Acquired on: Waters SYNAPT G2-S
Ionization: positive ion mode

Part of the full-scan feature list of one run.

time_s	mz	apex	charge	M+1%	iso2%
136	824.560	2.6e3	-	-	-
136	577.390	2.5e3	-	-	-
136	441.360	2.0e3	-	-	-
136	396.330	1.9e3	-	-	-
141	565.360	8.7e3	-	-	-
141	547.331	6.1e3	-	-	-
141	591.357	3.6e3	-	-	-
141	485.355	2.4e3	-	-	-
141	237.134	2.3e3	-	-	-
141	299.098	2.1e3	-	-	-
141	739.458	2.1e3	-	-	-
141	446.398	2.1e3	-	-	-
145	836.593	6.0e3	-	-	-
145	824.542	4.9e3	-	-	-
145	795.516	2.9e3	-	-	-
145	167.118	2.8e3	-	-	-
145	500.378	2.6e3	-	-	-
145	359.174	2.3e3	-	-	-
145	836.235	2.2e3	-	-	-
145	112.896	2.2e3	-	-	-
145	799.520	2.1e3	-	-	-
145	563.356	2.1e3	-	-	-
145	786.501	2.0e3	-	-	-
145	747.532	1.8e3	-	-	-
145	341.184	1.7e3	-	-	-
150	828.505	7.2e3	1	66	34
150	389.181	5.1e3	-	-	-
150	791.554	3.2e3	-	-	-
150	799.546	3.2e3	-	-	-
150	284.114	3.2e3	-	-	-
150	381.158	2.2e3	-	-	-
150	725.518	2.1e3	-	-	-
150	475.266	1.9e3	-	-	-
150	707.128	1.9e3	-	-	-
150	706.129	1.8e3	-	-	-
150	445.234	1.6e3	-	-	-
150	429.330	1.6e3	-	-	-
150	742.531	1.4e3	-	-	-
150	631.112	1.4e3	-	-	-
150	637.257	1.2e3	-	-	-
154	288.216	4.3e3	-	-	-
154	688.197	2.7e3	-	-	-
154	762.217	2.6e3	-	-	-
154	181.108	2.5e3	-	-	-
154	724.095	2.3e3	-	-	-
154	445.291	2.0e3	-	-	-
154	781.146	1.9e3	1	70	-
157	472.341	4.8e3	-	-	-
157	122.072	4.4e3	-	-	-
157	848.549	4.1e3	1	48	-
157	489.314	3.1e3	-	-	-
157	823.529	2.9e3	-	-	-
157	537.164	2.5e3	-	-	-
157	324.325	1.8e3	-	-	-
162	428.371	8.8e3	1	33	-
162	139.098	7.0e3	-	-	-
162	465.285	6.6e3	-	-	-
162	538.162	1.5e3	-	-	-
166	792.552	5.8e3	-	-	-
166	790.536	4.3e3	1	50	-
166	522.284	2.6e3	-	-	-
166	770.564	2.3e3	-	-	-
166	346.310	1.3e3	-	-	-
171	577.364	3.9e3	-	-	-
171	422.325	3.1e3	-	-	-
171	446.324	3.0e3	-	-	-
171	212.237	1.4e3	-	-	-
175	398.325	7.7e3	1	36	-
175	751.230	3.2e3	-	-	-
175	396.310	2.4e3	-	-	-
175	470.323	2.2e3	-	-	-
175	322.211	2.2e3	-	-	-
175	628.176	1.7e3	-	-	-
175	241.235	1.7e3	-	-	-
180	666.140	6.1e3	1	34	59
180	197.129	5.8e3	-	-	-
180	429.239	5.6e3	-	-	-
180	165.103	5.3e3	-	-	-
180	693.159	5.2e3	-	-	-
180	516.298	4.0e3	-	-	-
180	677.184	3.6e3	-	-	-
180	751.117	2.8e3	-	-	-
180	514.306	2.5e3	-	-	-
180	370.294	2.5e3	-	-	-
180	580.302	2.4e3	-	-	-
180	352.157	2.4e3	-	-	-
180	157.100	2.1e3	-	-	-
180	185.132	2.1e3	-	-	-
180	767.091	2.0e3	-	-	-
180	199.148	2.0e3	-	-	-
180	343.295	2.0e3	-	-	-
180	143.083	1.9e3	-	-	-
180	159.117	1.9e3	-	-	-
180	208.064	1.7e3	-	-	-
180	753.116	1.7e3	-	-	-
180	141.070	1.5e3	-	-	-
183	465.267	9.0e3	1	25	-
183	209.132	7.2e3	-	-	-
183	612.305	6.1e3	-	-	-
183	169.134	5.5e3	-	-	-
183	650.166	5.3e3	1	34	67
183	540.280	5.2e3	-	-	-
183	574.350	5.0e3	1	31	-
183	518.232	4.1e3	-	-	-
183	413.265	3.6e3	-	-	-
183	632.402	3.0e3	1	52	-
183	420.219	2.4e3	-	-	-
183	227.181	2.4e3	-	-	-
183	740.072	2.2e3	-	-	-
183	354.172	2.0e3	-	-	-
183	637.311	2.0e3	-	-	-
183	225.163	2.0e3	-	-	-
183	293.226	1.9e3	-	-	-
183	223.147	1.9e3	-	-	-
183	211.147	1.8e3	-	-	-
183	213.163	1.6e3	-	-	-
183	295.205	1.6e3	-	-	-
183	165.070	1.5e3	-	-	-
183	128.062	1.4e3	-	-	-
187	289.033	7.3e3	-	-	-
187	125.071	3.6e3	-	-	-
187	273.059	3.1e3	-	-	-
187	229.156	2.8e3	-	-	-
187	552.274	2.8e3	-	-	-
187	344.278	2.4e3	-	-	-
187	241.157	1.8e3	-	-	-
187	151.087	1.6e3	-	-	-
187	752.231	1.3e3	-	-	-
192	263.095	3.2e3	-	-	-
192	794.188	2.8e3	-	-	-
192	762.223	2.8e3	-	-	-
192	169.099	2.7e3	-	-	-
192	326.377	2.7e3	-	-	-
192	551.630	1.8e3	-	-	-
192	515.536	1.7e3	-	-	-
192	368.424	1.3e3	-	-	-
196	552.400	4.1e3	-	-	-
196	139.087	2.8e3	-	-	-
196	792.562	2.0e3	-	-	-
196	742.070	1.8e3	-	-	-
196	459.474	1.4e3	-	-	-
201	584.290	4.5e3	-	-	-
201	609.297	2.6e3	-	-	-
201	181.170	2.0e3	-	-	-
201	253.118	1.9e3	-	-	-
201	233.079	1.7e3	-	-	-
201	531.307	1.5e3	-	-	-
201	617.347	1.4e3	-	-	-
204	550.327	8.0e3	1	45	-
204	526.327	6.7e3	1	39	-
204	550.384	4.3e3	1	30	-
204	538.385	3.8e3	-	-	-
204	779.147	3.7e3	1	73	-
204	483.275	2.8e3	-	-	-
204	570.278	1.7e3	-	-	-
204	531.248	1.6e3	-	-	-
204	415.037	1.5e3	-	-	-
209	119.036	6.8e3	-	-	-
209	450.266	4.3e3	-	-	-
209	797.530	4.0e3	-	-	-
209	126.022	3.7e3	-	-	-
209	483.281	3.6e3	-	-	-
209	191.023	2.9e3	-	-	-
209	594.283	2.5e3	-	-	-
209	316.248	1.6e3	-	-	-
213	440.336	9.0e3	1	34	-
213	497.302	8.6e3	-	-	-
213	508.338	4.7e3	-	-	-
213	515.312	4.2e3	-	-	-
213	599.437	3.9e3	-	-	-
213	461.253	2.3e3	-	-	-
213	514.282	2.1e3	-	-	-
213	227.181	1.8e3	-	-	-
213	158.118	1.8e3	-	-	-
213	591.197	1.8e3	-	-	-
213	353.247	1.7e3	-	-	-
213	230.096	1.6e3	-	-	-
213	532.320	1.6e3	-	-	-
217	497.273	8.8e3	-	-	-
217	416.335	8.8e3	1	30	-
217	616.344	4.7e3	-	-	-
217	508.372	4.0e3	-	-	-
217	592.250	3.1e3	-	-	-
217	125.000	2.7e3	-	-	-
217	139.051	2.1e3	-	-	-
217	258.110	1.7e3	-	-	-
217	356.070	1.7e3	-	-	-
217	576.278	1.3e3	-	-	-
222	314.231	2.2e3	-	-	-
222	608.225	1.9e3	-	-	-
222	486.314	1.5e3	-	-	-
225	482.359	7.3e3	1	34	-
225	414.320	6.4e3	-	-	-
225	191.049	2.9e3	-	-	-
225	619.272	2.5e3	-	-	-
225	209.172	1.9e3	-	-	-
225	386.277	1.7e3	-	-	-
225	341.017	1.5e3	-	-	-
225	321.059	1.4e3	-	-	-
225	547.300	1.3e3	-	-	-
